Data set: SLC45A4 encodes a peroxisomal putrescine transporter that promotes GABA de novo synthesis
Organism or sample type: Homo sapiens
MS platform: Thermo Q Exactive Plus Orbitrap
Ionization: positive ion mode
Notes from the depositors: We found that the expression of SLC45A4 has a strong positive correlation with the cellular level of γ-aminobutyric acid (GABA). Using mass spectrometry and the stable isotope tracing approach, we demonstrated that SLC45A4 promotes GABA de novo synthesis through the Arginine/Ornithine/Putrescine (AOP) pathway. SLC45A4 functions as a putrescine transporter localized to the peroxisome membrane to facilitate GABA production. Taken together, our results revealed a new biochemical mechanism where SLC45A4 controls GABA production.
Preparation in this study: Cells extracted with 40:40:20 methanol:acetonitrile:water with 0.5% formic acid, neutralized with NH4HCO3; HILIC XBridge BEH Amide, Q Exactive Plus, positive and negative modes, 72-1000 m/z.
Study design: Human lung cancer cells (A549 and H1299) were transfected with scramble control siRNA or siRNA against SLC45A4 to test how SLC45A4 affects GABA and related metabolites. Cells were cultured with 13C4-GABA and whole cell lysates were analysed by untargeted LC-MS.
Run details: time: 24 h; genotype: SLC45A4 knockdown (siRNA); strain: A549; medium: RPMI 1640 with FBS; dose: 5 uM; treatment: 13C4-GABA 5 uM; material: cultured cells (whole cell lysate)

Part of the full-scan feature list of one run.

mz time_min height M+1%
306.263 11.75 3.0e4 -
195.134 11.82 4.4e4 -
335.070 11.83 1.0e5 -
313.088 11.85 1.0e5 -
304.032 11.87 7.8e4 -
357.052 11.87 4.6e4 -
237.093 11.87 9.3e4 -
291.097 11.87 4.4e4 -
192.123 11.89 1.7e5 -
326.013 11.89 9.4e4 -
168.154 11.89 6.5e4 -
376.195 11.89 3.0e4 -
288.058 11.91 4.8e4 -
364.044 11.91 4.5e4 -
194.133 11.92 2.8e5 -
373.100 11.93 5.2e4 -
319.096 11.93 4.3e4 -
411.056 11.93 3.1e4 -
202.143 11.94 4.5e4 -
130.162 11.96 3.8e4 -
282.041 11.96 3.8e4 -
347.995 11.97 4.1e4 -
128.174 11.98 8.8e4 -
119.118 11.98 8.0e4 -
297.114 12.00 5.9e4 -
310.040 12.02 4.2e4 -
176.116 12.02 3.2e4 -
197.100 12.03 3.1e4 -
239.665 12.04 3.5e4 -
228.037 12.04 9.1e4 -
127.098 12.04 8.4e4 -
121.105 12.04 3.0e4 -
127.143 12.06 2.0e5 -
129.113 12.07 4.1e4 -
130.097 12.09 2.0e5 -
112.087 12.16 6.4e4 -
506.957 12.18 3.4e4 -
102.034 12.23 3.0e4 -
502.002 12.24 8.4e4 -
484.975 12.29 3.8e4 -
140.141 12.40 5.7e4 -
133.097 12.45 8.4e4 -
183.098 12.45 3.6e4 -
161.116 12.51 3.5e4 -
121.124 12.51 1.4e5 -
140.138 12.51 7.3e4 -
121.102 12.54 5.8e4 -
138.128 12.59 1.5e5 -
91.114 12.61 5.2e4 -
76.103 12.67 5.4e4 -
613.158 12.74 6.3e4 -
173.078 12.75 4.0e4 -
147.113 12.76 1.2e5 -
177.145 12.79 3.0e4 -
110.142 12.80 6.8e4 -
483.991 12.80 4.8e4 -
136.121 12.80 3.6e4 -
138.136 12.83 7.8e4 -
199.127 12.83 3.9e4 -
92.131 12.85 1.1e5 -
480.909 12.85 3.6e4 -
187.191 12.86 8.3e4 -
107.142 12.87 3.1e4 -
239.665 12.87 3.1e4 -
129.139 12.89 7.9e4 -
167.169 12.91 3.6e4 -
147.168 12.92 1.2e5 -
203.223 12.93 1.4e5 -
523.997 12.96 3.2e4 -
338.967 12.97 1.2e5 -
158.996 12.97 6.6e4 -
260.044 12.97 4.9e4 -
177.007 12.98 4.1e4 -
379.993 12.98 3.6e4 -
382.939 12.99 7.0e4 -
404.922 13.01 7.0e4 -
502.973 13.01 4.7e4 -
420.970 13.02 1.0e5 -
398.904 13.02 4.6e4 -
189.159 13.02 3.1e4 -
278.955 13.03 6.5e4 -
322.918 13.07 1.2e5 -
257.932 13.19 6.3e4 -
112.051 13.22 5.2e4 -
284.870 13.22 3.0e4 -
180.161 13.25 3.1e4 -
259.951 13.29 4.1e4 -
284.879 13.31 6.2e4 -
297.906 13.31 3.1e4 -
262.888 13.32 4.4e4 -
142.938 13.34 2.8e5 -
242.641 13.34 3.6e4 -
262.897 13.35 1.4e5 -
281.933 13.36 3.4e4 -
382.855 13.36 3.4e4 -
144.102 13.38 3.9e4 -
161.128 13.40 1.3e5 -
382.866 13.46 3.9e4 -
227.925 13.54 3.1e4 -
284.888 13.57 9.8e4 -
300.891 13.57 5.0e4 -
389.215 13.64 3.3e4 -
340.883 13.65 4.6e4 -
306.870 13.69 4.1e4 -
180.904 13.71 6.9e4 -
85.042 13.76 3.2e4 -
220.925 13.86 1.3e5 -
185.128 14.04 3.1e4 -
369.249 14.13 3.1e4 -
365.135 14.41 3.1e4 -
384.207 14.50 3.2e4 -
265.955 14.65 3.4e4 -
85.042 14.75 3.0e4 -
344.900 14.84 4.2e4 -
107.967 14.97 7.1e4 -
189.970 15.14 3.8e4 -
180.109 15.19 3.9e4 -
328.936 15.24 3.0e4 -
233.078 15.27 3.8e4 -
302.973 15.29 2.0e5 -
408.938 15.29 3.4e4 -
261.109 15.30 1.0e5 -
392.906 15.30 3.5e4 -
368.945 15.33 5.1e4 -
263.984 15.35 5.7e4 -
384.976 15.42 4.0e4 -
344.984 15.43 2.7e5 -
157.083 15.44 3.5e4 -
450.948 15.45 3.6e4 -
188.117 15.46 3.2e4 -
286.942 15.49 8.5e4 -
173.078 15.54 3.4e4 -
426.987 15.55 1.7e5 14
247.003 15.56 1.2e5 -
166.667 15.57 9.6e4 22
218.033 15.58 1.2e5 -
617.947 15.58 5.5e4 -
617.822 15.58 4.4e4 -
242.052 15.60 3.5e4 -
709.934 15.60 3.2e4 -
710.076 15.61 3.9e4 -
618.072 15.62 4.1e4 -
147.168 15.65 1.3e5 -
117.114 15.66 4.3e4 -
420.970 15.66 8.7e4 -
502.973 15.66 5.2e4 -
260.044 15.67 4.6e4 -
187.191 15.68 7.6e4 -
142.035 15.68 3.6e4 -
158.996 15.68 6.2e4 -
177.007 15.68 4.5e4 -
91.441 15.68 3.2e4 -
116.986 15.68 3.1e4 -
195.624 15.69 3.8e4 -
184.045 15.70 7.7e4 -
129.139 15.70 7.6e4 -
114.128 15.70 5.9e4 -
85.041 15.70 3.0e4 -
139.050 15.70 9.5e4 -
259.951 15.71 4.6e4 -
240.906 15.71 3.7e4 -
203.223 15.72 1.4e5 -
322.909 15.72 6.3e4 -
164.920 15.72 2.2e5 -
281.933 15.72 4.4e4 -
154.645 15.72 3.6e4 -
841.948 15.73 3.5e4 -
168.154 15.74 6.3e4 -
918.123 15.75 3.0e4 -
90.092 15.76 1.1e5 -
166.107 15.76 4.2e4 -
77.071 15.76 3.1e4 -
841.697 15.76 3.6e4 -
164.092 15.76 3.0e4 -
841.781 15.77 3.2e4 -
257.099 15.78 4.5e4 -
114.055 15.78 3.1e4 -
148.097 15.79 3.3e4 -
193.130 15.80 1.1e5 -
184.073 15.80 9.6e4 -
239.665 15.80 7.5e4 -
196.619 15.80 4.8e4 -
133.097 15.80 4.7e4 -
478.323 15.80 4.3e4 -
206.138 15.80 8.1e4 -
234.170 15.80 6.9e4 -
117.087 15.80 3.9e4 -
117.066 15.80 3.5e4 -
252.144 15.82 5.7e4 -
186.912 15.84 1.8e5 -
96.045 15.84 5.4e4 -
175.119 15.84 1.5e5 -
306.870 15.86 4.1e4 -
174.112 15.86 3.2e4 -
85.042 15.86 3.1e4 -
284.888 15.86 8.8e4 -
131.082 15.88 3.1e4 -
205.068 15.88 5.2e4 -
134.081 15.89 9.9e4 -
248.912 15.89 3.4e4 -
240.925 15.90 5.3e4 -
85.042 15.90 3.3e4 -
156.077 15.91 9.2e4 -
310.912 15.91 4.2e4 -
262.906 15.93 1.9e5 -
246.933 15.94 8.5e4 -
300.891 15.95 4.9e4 -
242.907 16.01 9.0e4 -
85.042 16.01 3.6e4 -
85.042 16.04 4.1e4 -
235.117 16.06 2.9e4 -
204.922 16.08 5.1e4 -
220.925 16.12 1.6e5 -
85.042 16.17 3.5e4 -
714.807 16.20 3.2e4 -
85.042 16.23 3.7e4 -
85.042 16.29 3.8e4 -
85.042 16.32 4.0e4 -
280.175 16.39 4.9e4 -
85.042 16.43 3.9e4 -
422.289 16.61 4.4e4 -
85.042 16.65 3.8e4 -
132.121 16.65 3.2e4 -
266.123 16.69 3.2e4 -
85.042 16.70 3.5e4 -
350.217 16.79 5.4e4 -
152.128 16.87 7.4e4 -
85.042 16.90 4.1e4 -
141.091 16.90 3.1e4 -
353.229 16.93 3.4e4 -
344.242 16.94 3.0e4 -
186.112 16.97 4.2e4 -
124.097 17.04 3.5e4 -
305.159 17.07 3.3e4 -
330.263 17.08 6.6e4 -
85.042 17.10 4.0e4 -
343.144 17.13 3.6e4 -
185.117 17.16 3.4e4 -
98.060 17.16 3.0e4 -
146.081 17.21 6.2e4 -
189.073 17.37 8.8e4 -
272.200 17.43 8.2e4 -
144.063 17.52 4.1e4 -
150.112 17.53 7.5e4 -
384.976 17.56 3.2e4 -
246.923 17.60 8.5e4 -
85.042 17.64 4.1e4 -
225.109 17.66 3.0e4 -
204.913 17.68 4.2e4 -
226.987 17.70 2.0e5 -
85.042 17.71 3.3e4 -
450.948 17.71 3.0e4 -
272.956 17.72 3.1e4 -
286.916 17.74 3.8e4 -
85.042 17.75 3.9e4 -
301.141 17.80 3.8e4 -
292.959 17.82 5.8e4 -
358.918 17.86 4.5e4 -
327.007 17.86 1.4e5 -
268.915 17.86 7.9e4 -
413.265 17.86 4.2e4 -
85.042 17.86 3.6e4 -
332.952 17.88 3.9e4 -
264.253 17.89 1.3e5 18
304.248 17.89 1.2e5 21
247.226 17.89 1.1e5 -
385.060 17.89 3.0e4 -
226.904 17.90 8.8e4 -
198.149 17.90 3.1e4 -
436.341 17.92 1.2e5 30
304.284 17.92 4.0e4 -
292.284 17.92 5.6e4 -
396.394 17.92 5.3e4 -
374.062 17.92 4.1e4 -
270.894 17.92 3.1e4 -
266.897 17.92 3.0e4 -
464.373 17.93 4.3e4 -
285.188 17.93 4.0e4 -
211.096 17.94 1.0e5 -
287.220 17.94 6.0e4 -
338.341 17.94 1.9e5 24
324.216 17.94 1.0e5 -
155.106 17.94 3.6e4 -
378.921 17.94 3.2e4 -
238.180 17.94 3.1e4 -
230.247 17.95 2.2e5 -
210.956 17.95 1.5e5 -
331.002 17.95 5.4e4 -
256.154 17.96 9.6e4 -
372.065 17.96 4.0e4 -
168.102 17.96 4.7e4 -
447.346 17.96 3.8e4 -
231.251 17.97 3.4e4 -
284.185 17.98 2.3e5 -
172.097 17.98 5.8e4 -
380.900 17.99 7.8e4 -
376.941 17.99 3.7e4 -
85.042 17.99 3.4e4 -
154.122 18.00 3.3e4 -
384.325 18.00 3.2e4 -
240.195 18.00 3.0e4 -
332.894 18.01 3.2e4 -
85.042 18.02 3.3e4 -
250.949 18.02 2.5e5 -
266.923 18.02 4.4e4 -
182.117 18.04 8.3e4 -
237.196 18.04 6.4e4 -
184.133 18.05 3.4e4 -
294.938 18.06 5.1e4 -
680.479 18.06 3.0e4 -
316.920 18.06 1.1e5 -
181.133 18.06 4.2e4 -
186.149 18.06 3.5e4 -
721.505 18.06 3.4e4 -
172.133 18.10 4.7e4 -
140.107 18.10 3.2e4 -
252.928 18.11 3.1e4 -
326.377 18.12 4.0e4 -
610.183 18.12 3.0e4 -
684.202 18.13 5.2e4 -
332.331 18.14 4.5e4 -
202.943 18.14 3.2e4 -
194.147 18.15 6.1e4 -
170.117 18.15 5.8e4 -
162.091 18.15 4.6e4 -
685.202 18.15 3.3e4 -
156.138 18.16 1.2e5 -
122.096 18.16 7.3e4 -
400.903 18.16 3.0e4 -
304.299 18.18 6.4e4 -
760.219 18.18 3.3e4 -
759.221 18.20 4.1e4 -
244.263 18.23 5.3e4 -
284.331 18.23 3.2e4 -
212.935 18.23 3.1e4 -
758.220 18.24 5.7e4 -
526.882 18.24 4.1e4 -
318.900 18.26 1.5e5 -
402.882 18.27 4.9e4 -
698.253 18.27 3.7e4 64
832.238 18.28 3.2e4 -
274.910 18.31 1.8e5 -
214.253 18.41 3.2e4 -
202.180 18.49 1.4e5 -
262.165 18.49 4.3e4 -
340.881 18.51 6.2e4 -
292.876 18.51 4.1e4 -
75.100 18.58 4.3e4 -
156.149 18.60 3.2e4 -
113.108 18.61 2.3e5 -
431.384 18.63 1.3e5 -
407.283 18.64 2.1e5 -
388.211 18.65 2.1e5 -
416.373 18.65 8.1e4 -
139.123 18.68 1.2e5 -
322.185 18.69 2.2e5 -
157.133 18.69 7.9e4 -
149.013 18.69 5.1e4 -
432.387 18.81 3.7e4 -
323.189 18.83 3.5e4 -
158.190 18.84 5.8e4 -
273.253 18.84 3.6e4 -
408.285 18.85 3.7e4 -
329.243 18.85 3.6e4 -
296.243 18.89 5.2e4 -
389.214 18.93 5.8e4 -
238.201 18.99 1.9e5 -
336.310 19.05 5.5e4 -
149.117 19.12 3.3e4 -
207.124 19.13 3.0e4 -
220.169 19.17 3.0e4 -
217.107 19.18 1.9e5 12
358.200 19.18 3.6e4 -
196.154 19.21 1.7e5 -
110.060 19.32 3.7e4 -
214.983 19.37 3.2e4 -
240.144 19.37 3.1e4 -
131.162 19.45 7.4e4 -
339.345 19.48 3.7e4 -
144.174 19.48 1.1e5 -
182.190 19.48 3.4e4 -
208.934 19.49 4.5e4 -
229.198 19.50 3.6e4 -
177.148 19.50 5.5e4 -
309.282 19.51 3.4e4 -
214.180 19.52 3.0e4 -
289.292 19.52 3.0e4 -
130.123 19.55 3.1e4 -
269.866 19.56 3.5e4 -
274.273 19.68 3.4e4 -
532.160 19.70 3.2e4 -
240.180 19.76 1.3e5 -
230.916 19.84 4.9e4 -
247.884 19.92 6.0e4 -
168.138 19.95 3.0e4 -
359.887 20.13 3.0e4 -
124.076 20.22 5.8e4 -
324.201 20.22 3.0e4 -
316.320 20.24 3.0e4 -
271.889 20.47 3.0e4 -
116.107 20.48 1.6e5 -
165.925 20.62 3.2e4 -
116.144 20.75 4.5e4 -
178.134 20.78 5.0e4 -
181.033 20.81 7.7e4 -
133.076 21.04 7.1e4 -
128.143 21.52 6.2e4 -
73.077 21.61 1.1e5 -
